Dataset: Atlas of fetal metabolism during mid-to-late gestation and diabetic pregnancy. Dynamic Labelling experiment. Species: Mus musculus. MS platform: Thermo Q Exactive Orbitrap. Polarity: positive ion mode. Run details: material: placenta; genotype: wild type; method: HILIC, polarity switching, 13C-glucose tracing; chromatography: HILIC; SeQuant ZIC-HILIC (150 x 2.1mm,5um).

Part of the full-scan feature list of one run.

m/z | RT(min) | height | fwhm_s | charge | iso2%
215.1022 | 10.51 | 1.2e4 | 149 | - | -
618.3228 | 10.51 | 1.1e4 | 27 | - | -
844.5831 | 10.51 | 1.1e4 | 17 | - | -
188.1755 | 10.51 | 1.0e4 | 54 | - | -
618.0712 | 10.51 | 1.0e4 | 20 | - | -
396.1677 | 10.51 | 9.8e3 | 27 | - | -
290.0720 | 10.51 | 8.9e3 | 27 | - | -
294.2057 | 10.51 | 8.2e3 | 192 | - | -
131.1624 | 10.51 | 8.2e3 | 106 | - | -
193.1584 | 10.51 | 8.1e3 | 86 | - | -
120.0809 | 10.51 | 7.3e3 | 74 | - | -
256.2628 | 10.51 | 7.1e3 | 126 | - | -
420.3181 | 10.51 | 7.1e3 | 57 | - | -
96.0448 | 10.51 | 7.0e3 | 63 | - | -
174.1123 | 10.51 | 6.6e3 | 43 | - | -
206.0892 | 10.51 | 6.4e3 | 165 | - | -
172.1099 | 10.51 | 5.3e3 | 36 | - | -
88.0761 | 10.57 | 1.0e5 | 13 | - | -
298.1868 | 10.57 | 8.3e4 | 20 | 1 | -
669.0774 | 10.57 | 8.0e4 | 17 | 1 | 44
279.0927 | 10.57 | 7.9e4 | 443 | - | -
383.2167 | 10.57 | 7.4e4 | 327 | 1 | -
651.1137 | 10.57 | 7.4e4 | 13 | - | -
90.0918 | 10.57 | 6.0e4 | 176 | - | -
177.1021 | 10.57 | 5.2e4 | 26 | - | -
824.2458 | 10.57 | 4.7e4 | 13 | 1 | -
136.0214 | 10.57 | 4.4e4 | 782 | - | -
205.1296 | 10.57 | 3.8e4 | 10 | - | -
218.1496 | 10.57 | 3.3e4 | 13 | - | -
487.2127 | 10.57 | 2.9e4 | 13 | - | -
423.1814 | 10.57 | 2.8e4 | 23 | - | -
154.0861 | 10.57 | 2.6e4 | 106 | - | -
637.1146 | 10.57 | 1.9e4 | 20 | - | -
84.0449 | 10.57 | 1.5e4 | 39 | - | -
237.1955 | 10.57 | 1.4e4 | 77 | - | -
366.2098 | 10.57 | 1.4e4 | 57 | - | -
169.0858 | 10.57 | 1.2e4 | 103 | - | -
136.0756 | 10.57 | 1.0e4 | 100 | - | -
212.0618 | 10.57 | 9.9e3 | 54 | - | -
706.2246 | 10.57 | 9.8e3 | 33 | - | -
